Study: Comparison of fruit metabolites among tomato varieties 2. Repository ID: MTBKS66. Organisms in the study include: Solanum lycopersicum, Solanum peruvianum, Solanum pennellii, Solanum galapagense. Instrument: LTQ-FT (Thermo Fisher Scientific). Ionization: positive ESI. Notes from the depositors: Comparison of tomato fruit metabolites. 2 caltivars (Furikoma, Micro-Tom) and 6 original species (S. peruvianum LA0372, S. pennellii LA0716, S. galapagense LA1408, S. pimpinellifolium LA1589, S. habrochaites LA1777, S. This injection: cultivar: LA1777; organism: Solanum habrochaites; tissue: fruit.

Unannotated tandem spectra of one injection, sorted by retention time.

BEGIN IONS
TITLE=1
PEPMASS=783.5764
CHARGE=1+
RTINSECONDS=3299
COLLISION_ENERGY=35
381.360 11
465.099 14
495.160 9
498.010 13
502.331 100
503.261 65
520.402 55
521.361 14
553.680 19
558.768 55
600.815 28
631.568 8
644.549 11
666.414 11
674.012 23
685.789 22
698.179 14
737.289 90
737.894 13
748.299 9
751.490 17
765.107 20
END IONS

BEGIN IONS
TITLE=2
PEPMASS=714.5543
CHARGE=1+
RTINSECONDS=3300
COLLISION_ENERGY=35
516.536 3
533.744 4
534.454 21
548.797 3
551.992 5
563.450 3
573.525 19
589.855 3
693.390 2
696.353 100
697.228 6
705.936 3
END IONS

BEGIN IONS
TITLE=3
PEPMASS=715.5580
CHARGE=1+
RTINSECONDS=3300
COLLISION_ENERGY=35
283.291 5
284.350 3
435.071 4
497.981 3
511.573 7
517.235 4
535.347 15
552.406 5
553.296 4
574.481 34
589.024 18
590.230 9
593.472 3
596.158 4
598.419 5
599.369 5
615.047 3
617.661 6
638.560 3
648.860 9
697.206 100
698.095 7
END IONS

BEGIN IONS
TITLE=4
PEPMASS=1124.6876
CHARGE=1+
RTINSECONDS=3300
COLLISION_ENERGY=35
994.583 4
995.648 8
1038.732 4
1065.589 49
1066.613 100
1067.659 3
1096.639 3
1105.638 10
1106.624 27
END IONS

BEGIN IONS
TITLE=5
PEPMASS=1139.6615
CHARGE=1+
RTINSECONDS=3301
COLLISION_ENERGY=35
1010.500 4
1053.575 3
1081.526 100
1082.550 4
1111.597 3
1121.594 39
1122.633 2
END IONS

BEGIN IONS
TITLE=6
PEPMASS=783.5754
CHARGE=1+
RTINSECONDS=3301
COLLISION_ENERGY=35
330.318 15
499.303 16
502.373 45
503.174 29
520.420 36
521.541 32
535.305 12
555.584 11
558.484 22
559.490 35
582.624 11
600.666 14
627.408 12
642.790 16
656.618 9
724.397 14
736.231 10
737.433 100
747.084 17
763.459 12
764.973 30
780.381 21
END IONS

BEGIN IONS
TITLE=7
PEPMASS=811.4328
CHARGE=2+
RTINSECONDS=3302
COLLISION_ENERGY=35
666.416 16
680.268 44
680.981 15
722.850 11
723.470 5
728.030 8
736.787 100
737.451 31
788.453 22
789.430 3
793.690 11
794.450 4
801.887 4
995.409 3
1065.637 6
1066.563 7
1164.457 7
1165.482 16
1166.501 6
1221.455 3
1222.514 9
1223.601 3
END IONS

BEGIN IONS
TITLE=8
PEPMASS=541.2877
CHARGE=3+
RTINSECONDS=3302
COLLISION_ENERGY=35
481.998 2
491.397 10
497.883 4
509.637 9
525.713 6
582.807 3
679.853 4
736.561 100
737.379 6
END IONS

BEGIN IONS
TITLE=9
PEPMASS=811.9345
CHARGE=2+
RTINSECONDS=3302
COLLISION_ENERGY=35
666.756 14
680.196 28
680.961 57
723.256 16
724.068 7
728.578 5
736.789 41
737.538 100
788.994 28
793.799 5
794.481 9
802.585 5
995.484 4
996.442 3
1066.399 5
1067.475 7
1164.638 6
1165.553 12
1166.492 18
1167.483 4
1222.471 4
1223.583 6
END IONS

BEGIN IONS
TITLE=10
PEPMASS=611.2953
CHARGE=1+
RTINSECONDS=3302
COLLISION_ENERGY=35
195.101 12
196.098 7
197.225 4
236.172 6
365.212 4
366.186 10
367.293 9
368.351 6
369.250 8
370.245 7
397.210 33
398.245 56
399.230 71
436.264 5
437.148 8
438.223 11
448.307 18
449.239 56
450.205 100
579.117 38
593.461 4
594.370 5
END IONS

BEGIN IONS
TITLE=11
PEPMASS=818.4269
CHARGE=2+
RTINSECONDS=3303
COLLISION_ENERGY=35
455.002 5
472.274 7
571.211 6
642.235 5
665.989 18
679.962 47
688.328 4
722.463 13
736.521 79
744.477 19
777.942 46
786.569 100
801.103 15
808.382 6
994.488 4
1065.396 19
1066.393 5
1164.488 33
1165.644 16
1221.444 13
1222.517 7
1358.569 6
END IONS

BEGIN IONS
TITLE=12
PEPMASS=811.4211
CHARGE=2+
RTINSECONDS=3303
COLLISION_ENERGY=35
666.566 9
680.222 45
680.990 11
723.011 12
727.799 3
728.573 3
736.907 100
737.915 4
788.547 20
789.460 2
793.647 4
794.303 3
994.449 2
995.538 4
1065.495 3
1066.555 6
1067.494 3
1164.512 5
1165.468 14
1166.540 5
1221.435 3
1222.548 9
END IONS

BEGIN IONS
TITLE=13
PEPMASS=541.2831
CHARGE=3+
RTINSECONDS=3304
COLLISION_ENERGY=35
491.381 12
509.684 7
525.720 5
679.763 2
736.565 100
END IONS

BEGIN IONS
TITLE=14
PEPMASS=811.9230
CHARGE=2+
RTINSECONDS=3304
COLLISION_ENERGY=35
666.147 7
666.921 12
680.172 26
680.942 47
723.428 20
728.222 7
736.739 43
737.466 100
738.387 5
788.815 24
789.467 8
793.703 5
794.454 13
802.649 7
996.460 4
1066.462 5
1067.495 5
1164.555 6
1165.547 12
1166.542 18
1167.584 4
1223.465 8
END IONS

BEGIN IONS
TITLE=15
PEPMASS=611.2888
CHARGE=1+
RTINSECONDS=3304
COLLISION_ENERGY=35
195.067 11
196.056 8
197.076 4
236.169 4
365.273 7
366.274 7
367.243 9
368.311 5
369.271 9
370.252 8
397.240 32
398.266 62
399.294 74
436.262 7
437.183 8
438.245 9
448.212 16
449.216 63
450.176 100
579.171 45
593.371 4
594.385 4
END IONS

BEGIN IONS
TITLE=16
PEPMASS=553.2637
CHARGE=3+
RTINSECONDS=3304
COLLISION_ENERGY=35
425.936 27
451.484 17
457.038 20
473.765 12
481.381 14
527.975 12
538.418 17
541.825 33
542.569 12
547.427 12
575.513 38
621.966 25
630.608 13
631.942 63
676.407 23
681.633 14
682.461 12
690.525 100
691.535 12
701.633 27
733.059 29
746.983 17
END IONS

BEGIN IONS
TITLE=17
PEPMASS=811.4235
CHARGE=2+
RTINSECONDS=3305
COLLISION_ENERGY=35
308.210 3
666.185 11
666.871 5
679.949 17
680.576 39
723.075 12
727.711 5
728.497 3
736.747 100
737.442 43
788.333 18
788.987 10
793.555 9
802.068 3
995.503 5
1065.537 5
1066.519 6
1164.399 6
1165.497 23
1166.564 6
1221.401 2
1222.489 7
END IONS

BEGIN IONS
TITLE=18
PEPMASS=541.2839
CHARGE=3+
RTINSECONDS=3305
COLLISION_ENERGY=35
456.182 3
482.194 3
491.394 23
492.048 3
497.866 8
509.738 11
525.691 13
626.299 2
680.029 8
728.204 2
736.236 88
737.000 100
808.355 2
1065.549 2
END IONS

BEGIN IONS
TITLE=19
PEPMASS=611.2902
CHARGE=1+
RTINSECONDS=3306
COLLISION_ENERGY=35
195.038 12
196.051 9
236.285 6
237.267 6
365.261 5
366.303 9
367.324 8
368.231 6
369.195 7
370.164 7
397.282 34
398.278 60
399.271 92
437.142 8
438.129 10
448.265 17
449.234 63
450.223 100
578.763 7
579.404 41
593.262 5
594.363 5
END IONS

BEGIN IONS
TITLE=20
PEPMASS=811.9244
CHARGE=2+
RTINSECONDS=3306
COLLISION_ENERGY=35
666.209 5
666.935 11
679.952 8
680.670 36
681.374 9
722.754 5
723.355 9
728.623 5
737.129 100
737.960 21
788.868 18
789.511 5
794.095 9
802.544 4
1066.505 4
1067.466 4
1164.464 6
1165.466 9
1166.455 14
1167.477 3
1222.572 5
1223.564 6
END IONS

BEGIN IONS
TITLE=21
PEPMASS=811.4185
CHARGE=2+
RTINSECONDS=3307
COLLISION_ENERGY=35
666.159 12
666.948 6
679.844 8
680.472 53
681.472 3
723.006 13
728.419 6
736.763 100
737.461 31
788.362 15
789.067 3
793.644 10
801.971 4
995.470 4
1065.410 4
1066.488 8
1067.498 2
1164.473 7
1165.548 19
1166.573 4
1222.499 7
1223.414 3
END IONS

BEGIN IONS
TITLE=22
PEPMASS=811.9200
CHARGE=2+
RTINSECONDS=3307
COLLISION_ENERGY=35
666.758 10
667.641 3
680.146 17
680.985 40
722.839 4
723.578 12
728.162 5
729.023 4
736.711 27
737.412 100
788.993 23
794.238 10
802.685 3
995.443 3
1066.426 6
1067.424 6
1164.425 5
1165.517 9
1166.510 14
1167.626 3
1222.506 4
1223.498 6
END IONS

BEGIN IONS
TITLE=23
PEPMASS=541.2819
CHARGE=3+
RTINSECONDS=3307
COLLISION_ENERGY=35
491.402 12
497.967 3
509.754 11
525.608 5
680.044 4
736.550 100
737.429 3
END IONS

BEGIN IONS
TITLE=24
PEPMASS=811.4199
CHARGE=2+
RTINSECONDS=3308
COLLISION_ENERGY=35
308.144 3
666.181 13
666.871 4
680.347 66
681.317 5
723.044 17
728.064 7
736.781 100
737.503 42
788.472 21
793.681 11
794.477 4
802.020 4
995.340 4
1065.373 5
1066.405 12
1164.615 12
1165.530 21
1166.536 6
1221.536 4
1222.562 9
1223.638 3
END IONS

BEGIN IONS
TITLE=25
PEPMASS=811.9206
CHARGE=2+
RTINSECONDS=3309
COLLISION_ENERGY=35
666.644 15
679.967 17
680.710 64
681.467 15
722.798 5
723.527 21
728.412 5
736.781 47
737.523 100
788.839 25
789.532 9
794.238 12
802.659 5
996.430 4
1066.398 6
1067.448 9
1164.695 6
1165.599 14
1166.571 17
1167.495 5
1222.577 4
1223.520 10
END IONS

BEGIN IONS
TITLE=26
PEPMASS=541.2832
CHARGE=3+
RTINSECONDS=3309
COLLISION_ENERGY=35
491.341 13
497.897 4
509.754 9
525.711 7
582.705 2
679.996 4
736.477 100
END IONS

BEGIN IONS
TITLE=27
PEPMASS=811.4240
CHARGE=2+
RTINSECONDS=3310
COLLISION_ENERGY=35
666.235 16
667.055 5
680.235 60
680.964 17
722.816 13
723.485 7
728.112 6
736.767 100
737.469 30
788.501 25
793.282 4
793.986 11
802.259 4
995.545 3
1065.459 4
1066.401 9
1164.494 9
1165.533 18
1166.548 6
1221.453 3
1222.588 8
1223.468 4
END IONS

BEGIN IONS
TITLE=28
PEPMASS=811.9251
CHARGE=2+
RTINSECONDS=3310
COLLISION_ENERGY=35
665.923 4
666.963 13
680.218 32
680.991 44
723.284 13
723.972 5
728.581 5
736.863 72
737.555 100
789.015 26
793.809 8
794.506 10
802.698 11
996.451 3
1066.561 7
1067.436 6
1164.633 9
1165.548 14
1166.511 17
1167.433 5
1222.498 6
1223.574 9
END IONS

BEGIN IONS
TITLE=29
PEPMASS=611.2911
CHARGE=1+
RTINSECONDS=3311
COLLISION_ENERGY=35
195.156 17
196.085 9
236.101 8
237.123 6
365.252 7
366.289 10
367.182 11
368.232 5
369.196 9
370.294 4
397.263 37
398.238 58
399.249 87
436.256 6
437.165 9
438.220 13
448.190 18
449.168 62
450.175 100
579.399 40
593.277 5
594.309 5
END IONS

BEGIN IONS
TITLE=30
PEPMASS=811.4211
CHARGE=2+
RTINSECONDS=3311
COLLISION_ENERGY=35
308.264 3
666.531 13
679.770 8
680.504 56
722.848 9
723.640 4
728.085 8
736.780 100
737.496 34
788.489 24
793.254 5
794.021 9
802.124 5
994.481 3
995.480 4
1065.380 5
1066.448 8
1164.557 11
1165.474 18
1166.479 5
1221.497 4
1222.516 9
END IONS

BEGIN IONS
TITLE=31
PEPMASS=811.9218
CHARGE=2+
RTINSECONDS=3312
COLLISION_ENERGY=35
666.027 5
666.915 13
680.210 25
680.995 48
723.175 15
728.584 8
736.660 37
737.405 100
738.431 6
788.781 18
789.494 9
794.507 11
995.354 4
996.472 4
1066.510 5
1067.392 5
1164.523 5
1165.640 13
1166.550 15
1167.487 5
1222.553 5
1223.598 8
END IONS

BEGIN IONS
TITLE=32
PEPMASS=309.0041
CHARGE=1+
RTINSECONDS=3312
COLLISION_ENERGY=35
175.083 4
176.122 6
181.111 3
201.993 10
203.041 18
208.998 9
210.195 8
217.065 2
243.986 6
245.049 92
246.058 16
265.976 11
266.948 39
280.011 8
281.027 100
282.018 3
END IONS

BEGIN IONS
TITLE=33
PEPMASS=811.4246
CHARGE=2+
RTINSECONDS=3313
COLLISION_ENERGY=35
666.184 16
666.841 6
679.793 9
680.482 56
722.852 17
723.557 4
728.074 7
736.753 100
737.489 35
788.556 22
793.749 6
802.257 5
995.540 4
1065.468 3
1066.521 9
1067.590 4
1164.461 10
1165.535 22
1166.571 6
1221.462 5
1222.530 8
1223.615 3
END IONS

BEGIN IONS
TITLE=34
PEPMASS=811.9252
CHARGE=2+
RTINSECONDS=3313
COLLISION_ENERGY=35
666.245 8
667.062 11
680.580 67
681.434 12
722.775 6
723.505 16
728.282 5
729.024 4
736.781 52
737.495 100
788.943 26
794.130 15
802.625 7
996.490 3
1065.359 4
1066.447 7
1067.408 6
1164.446 6
1165.502 14
1166.532 19
1222.597 5
1223.508 8
END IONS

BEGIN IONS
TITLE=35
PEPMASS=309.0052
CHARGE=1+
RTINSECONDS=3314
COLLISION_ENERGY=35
174.915 5
175.985 5
181.097 2
201.969 12
203.041 21
209.089 9
210.181 9
239.002 2
244.115 10
245.086 91
246.131 13
265.919 10
266.924 37
280.220 12
281.039 100
282.103 2
END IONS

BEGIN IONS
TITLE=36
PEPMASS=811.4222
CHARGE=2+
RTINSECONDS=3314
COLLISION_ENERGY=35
666.242 11
666.919 3
680.217 54
680.954 15
722.815 15
723.694 3
727.842 3
728.630 3
736.767 100
737.459 33
788.276 16
789.026 6
793.650 11
995.461 3
1065.329 5
1066.413 7
1164.486 8
1165.506 20
1166.555 4
1221.471 4
1222.467 7
1223.552 3
END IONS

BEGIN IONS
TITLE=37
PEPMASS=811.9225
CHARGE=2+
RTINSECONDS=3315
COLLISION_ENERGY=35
666.219 9
666.975 14
679.971 12
680.706 57
681.474 11
723.371 13
724.093 5
728.180 6
736.780 53
737.485 100
738.397 4
788.987 26
794.135 15
795.102 4
1066.507 5
1067.411 8
1164.554 7
1165.445 10
1166.526 19
1167.489 4
1222.541 7
1223.499 6
END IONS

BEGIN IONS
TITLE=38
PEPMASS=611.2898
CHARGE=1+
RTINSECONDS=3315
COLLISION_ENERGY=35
195.019 10
196.103 10
197.185 4
236.163 5
365.222 6
366.250 8
367.268 12
369.259 9
370.306 9
397.208 32
398.221 57
399.305 80
436.331 7
437.158 7
438.162 12
448.129 18
449.206 55
450.309 100
578.494 5
579.346 38
593.459 5
594.358 4
END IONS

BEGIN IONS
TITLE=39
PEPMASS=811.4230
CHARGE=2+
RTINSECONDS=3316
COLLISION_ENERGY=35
308.147 2
666.392 17
671.742 3
680.217 43
680.976 10
723.075 13
728.102 6
736.314 13
736.978 100
737.890 6
788.588 23
789.545 3
793.610 13
802.511 3
995.426 3
1065.414 3
1066.432 6
1164.521 6
1165.558 17
1166.500 8
1222.459 6
1223.547 3
END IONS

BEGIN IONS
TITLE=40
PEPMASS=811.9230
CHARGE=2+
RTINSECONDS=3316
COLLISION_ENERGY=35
666.094 6
666.953 12
680.175 21
680.976 47
681.998 3
723.217 17
723.981 3
728.851 5
736.631 30
737.462 100
788.961 24
794.140 12
802.720 5
1065.478 4
1066.531 5
1067.537 5
1164.468 5
1165.517 12
1166.500 14
1167.495 4
1222.479 5
1223.489 8
END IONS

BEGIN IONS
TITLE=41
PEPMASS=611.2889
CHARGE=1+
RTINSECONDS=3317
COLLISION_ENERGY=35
194.991 15
196.132 8
236.179 9
237.297 5
365.263 4
366.382 7
367.257 10
368.120 4
369.303 7
370.257 9
397.265 38
398.276 65
399.256 90
436.070 8
437.196 8
438.139 13
448.245 20
449.251 56
450.215 100
579.217 44
593.195 6
594.243 4
END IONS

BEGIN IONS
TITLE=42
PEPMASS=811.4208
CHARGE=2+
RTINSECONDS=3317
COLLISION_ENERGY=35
308.240 2
666.213 8
666.822 4
680.388 51
722.788 7
723.451 5
736.929 100
737.938 6
788.292 13
788.953 7
793.605 8
794.532 4
802.135 5
994.327 3
995.474 3
1065.387 2
1066.439 6
1164.470 7
1165.534 14
1166.473 5
1221.363 2
1222.532 6
END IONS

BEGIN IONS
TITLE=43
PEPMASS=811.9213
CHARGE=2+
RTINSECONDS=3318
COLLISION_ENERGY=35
666.680 14
680.168 23
680.904 41
681.946 4
722.763 4
723.510 15
728.780 3
736.748 40
737.481 100
788.787 20
789.556 3
794.184 15
802.650 4
1065.434 3
1066.499 6
1067.484 7
1164.483 6
1165.452 12
1166.452 14
1167.526 5
1222.506 4
1223.493 5
END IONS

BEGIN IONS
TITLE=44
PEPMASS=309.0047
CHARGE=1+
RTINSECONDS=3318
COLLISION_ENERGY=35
175.097 5
176.070 5
181.055 4
201.994 11
203.045 19
209.057 9
210.055 9
217.110 3
244.023 10
245.054 92
246.105 17
265.985 15
266.955 38
280.242 15
281.009 100
END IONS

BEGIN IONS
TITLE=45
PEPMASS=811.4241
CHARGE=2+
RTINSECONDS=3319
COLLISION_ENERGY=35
308.156 2
666.252 9
667.037 3
680.234 32
680.929 13
722.815 9
723.449 4
728.085 5
736.938 100
737.919 4
788.517 15
793.619 8
802.085 4
995.346 3
1065.414 4
1066.451 5
1164.510 6
1165.486 14
1166.445 4
1221.416 3
1222.483 7
1223.464 2
END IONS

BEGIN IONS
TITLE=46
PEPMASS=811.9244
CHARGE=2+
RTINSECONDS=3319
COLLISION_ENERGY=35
666.008 4
666.702 13
667.523 4
680.184 26
680.976 55
722.653 7
723.527 13
728.558 4
736.796 48
737.515 100
788.977 27
794.232 10
802.351 4
1066.466 7
1067.484 6
1068.364 3
1164.536 6
1165.617 14
1166.503 15
1167.468 6
1222.488 6
1223.468 7
END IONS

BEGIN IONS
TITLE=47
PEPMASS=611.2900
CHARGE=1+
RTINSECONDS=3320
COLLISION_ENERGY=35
195.075 14
196.141 9
236.233 5
237.180 5
365.166 5
366.227 10
367.249 10
368.219 5
369.212 7
370.273 7
397.240 33
398.236 59
399.186 78
436.177 4
437.121 7
438.243 13
448.219 19
449.247 61
450.238 100
579.328 44
593.257 5
594.261 6
END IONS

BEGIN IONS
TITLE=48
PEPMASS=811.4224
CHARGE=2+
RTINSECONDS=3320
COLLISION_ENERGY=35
666.244 11
667.050 4
680.004 16
680.608 32
681.390 4
723.123 11
728.055 3
736.907 100
737.929 4
788.352 15
789.216 4
793.632 7
794.483 2
802.187 4
995.433 4
1065.313 3
1066.463 5
1164.518 8
1165.524 14
1166.481 6
1221.665 3
1222.573 7
END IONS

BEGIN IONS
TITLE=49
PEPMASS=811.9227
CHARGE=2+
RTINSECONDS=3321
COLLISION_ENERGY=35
666.579 13
679.917 10
680.747 39
681.388 11
722.814 4
723.520 13
728.443 7
736.672 23
737.466 100
789.020 19
794.061 9
794.911 3
802.605 4
995.399 4
1066.468 6
1067.393 6
1164.565 5
1165.601 13
1166.515 13
1167.603 3
1222.468 5
1223.496 5
END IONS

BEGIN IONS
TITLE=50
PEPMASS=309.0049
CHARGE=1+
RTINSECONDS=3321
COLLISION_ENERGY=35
175.027 5
176.086 5
181.126 3
201.941 12
202.974 21
209.086 7
210.160 9
244.191 10
245.073 83
246.164 11
265.968 11
266.953 30
280.010 8
281.017 100
282.144 3
END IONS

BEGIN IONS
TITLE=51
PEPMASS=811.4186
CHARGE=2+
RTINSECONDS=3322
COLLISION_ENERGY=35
666.263 15
666.959 5
679.787 10
680.502 53
681.425 3
722.772 13
723.546 6
728.134 6
736.769 100
737.556 32
788.313 14
788.953 8
793.266 5
793.979 8
802.220 4
1065.426 5
1066.453 7
1164.436 8
1165.490 20
1166.459 5
1222.486 8
1223.666 3
END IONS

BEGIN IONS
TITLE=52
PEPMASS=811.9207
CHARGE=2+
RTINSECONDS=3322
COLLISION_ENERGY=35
666.654 14
680.146 25
680.792 48
681.482 12
723.242 15
728.240 4
728.967 6
736.661 30
737.280 100
737.995 24
788.817 21
789.488 7
794.119 13
802.459 7
1066.536 4
1067.567 4
1164.465 8
1165.487 13
1166.479 17
1167.573 5
1222.483 6
1223.509 11
END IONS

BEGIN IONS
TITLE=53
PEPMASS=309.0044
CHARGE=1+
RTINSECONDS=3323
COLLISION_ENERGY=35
175.080 5
176.078 7
181.193 2
202.007 10
202.981 20
209.099 10
210.175 10
217.054 2
244.010 9
245.076 86
246.144 15
265.922 9
266.916 38
280.188 14
281.050 100
282.133 3
END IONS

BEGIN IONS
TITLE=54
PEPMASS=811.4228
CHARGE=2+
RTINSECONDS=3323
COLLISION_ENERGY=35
308.268 2
666.278 9
667.016 3
680.216 34
680.968 14
722.764 9
723.488 3
728.103 5
736.892 100
737.885 5
780.407 2
788.501 20
793.679 5
802.473 3
995.475 3
1065.585 2
1066.441 4
1164.654 9
1165.528 15
1166.558 5
1221.481 3
1222.479 6
END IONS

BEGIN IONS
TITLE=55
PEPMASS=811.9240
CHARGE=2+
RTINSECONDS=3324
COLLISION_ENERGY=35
666.171 6
666.926 10
679.850 6
680.729 48
681.556 10
722.655 6
723.486 13
728.068 3
728.775 3
736.650 33
737.491 100
789.033 22
794.020 9
794.782 3
1065.431 4
1066.506 7
1067.507 6
1164.559 7
1165.483 11
1166.455 19
1222.515 3
1223.595 9
END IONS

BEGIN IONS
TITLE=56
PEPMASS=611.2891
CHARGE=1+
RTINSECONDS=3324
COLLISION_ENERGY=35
195.073 11
196.132 9
237.218 5
238.206 3
365.374 7
366.211 7
367.251 13
368.254 5
369.152 6
370.235 8
397.256 27
398.310 64
399.281 85
436.274 6
437.172 6
438.175 10
448.163 18
449.208 59
450.209 100
579.308 48
593.158 5
594.137 7
END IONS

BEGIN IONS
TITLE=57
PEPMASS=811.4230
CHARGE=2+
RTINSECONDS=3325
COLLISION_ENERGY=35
666.148 12
667.102 2
680.248 41
681.011 11
722.945 14
728.647 3
736.940 100
788.440 19
793.664 7
802.184 3
994.456 2
995.469 3
1065.519 4
1066.477 5
1164.666 6
1165.516 11
1166.447 4
1222.526 5
1223.489 3
END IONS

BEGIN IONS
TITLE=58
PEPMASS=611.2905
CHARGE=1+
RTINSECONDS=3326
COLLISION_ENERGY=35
195.074 14
196.094 9
197.187 4
236.129 6
237.171 4
365.298 6
366.185 6
367.204 10
368.136 6
369.185 6
370.279 8
397.219 34
398.311 65
399.306 80
436.305 6
437.180 9
438.230 11
448.169 17
449.213 67
450.218 100
578.431 5
579.287 41
END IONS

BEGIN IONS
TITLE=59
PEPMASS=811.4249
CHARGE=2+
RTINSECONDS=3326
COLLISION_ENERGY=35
308.245 2
666.264 11
667.059 3
671.594 2
680.250 37
680.989 11
723.023 13
728.033 4
736.945 100
788.509 17
793.629 8
794.565 2
802.049 3
995.485 2
1065.439 4
1066.473 6
1164.487 6
1165.545 13
1166.523 4
1222.558 7
1223.527 2
END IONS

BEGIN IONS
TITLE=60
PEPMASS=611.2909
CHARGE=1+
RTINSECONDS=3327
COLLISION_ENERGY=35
195.057 11
196.108 9
197.145 6
236.129 7
365.302 6
366.208 8
367.265 11
368.223 5
369.277 5
370.168 7
397.233 37
398.205 60
399.286 81
437.100 9
438.142 12
448.154 19
449.146 62
450.167 100
578.678 6
579.338 33
593.195 8
594.219 6
END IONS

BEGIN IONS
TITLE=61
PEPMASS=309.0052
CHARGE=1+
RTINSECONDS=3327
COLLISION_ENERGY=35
175.079 4
176.045 4
181.129 2
201.924 10
203.016 21
209.067 6
210.175 8
238.947 2
244.108 12
245.095 84
246.076 17
265.915 13
267.017 35
280.009 9
281.036 100
282.049 4
END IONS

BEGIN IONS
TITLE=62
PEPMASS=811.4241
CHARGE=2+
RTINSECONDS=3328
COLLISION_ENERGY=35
666.236 13
667.011 4
671.490 3
680.349 62
681.349 6
722.840 17
723.584 4
727.754 4
728.474 5
736.780 100
737.464 30
788.482 24
793.711 12
802.255 3
995.455 5
1065.440 4
1066.467 8
1164.521 7
1165.475 19
1166.493 6
1221.605 4
1222.577 8
END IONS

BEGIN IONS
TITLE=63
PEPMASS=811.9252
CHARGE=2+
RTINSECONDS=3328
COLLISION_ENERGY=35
666.213 5
666.951 10
680.175 21
680.942 42
723.234 12
724.040 3
728.573 8
737.180 100
738.048 22
788.956 22
794.209 10
802.510 5
995.331 4
996.497 3
1066.443 4
1067.553 5
1164.705 6
1165.688 8
1166.529 12
1167.478 4
1222.573 4
1223.518 7
END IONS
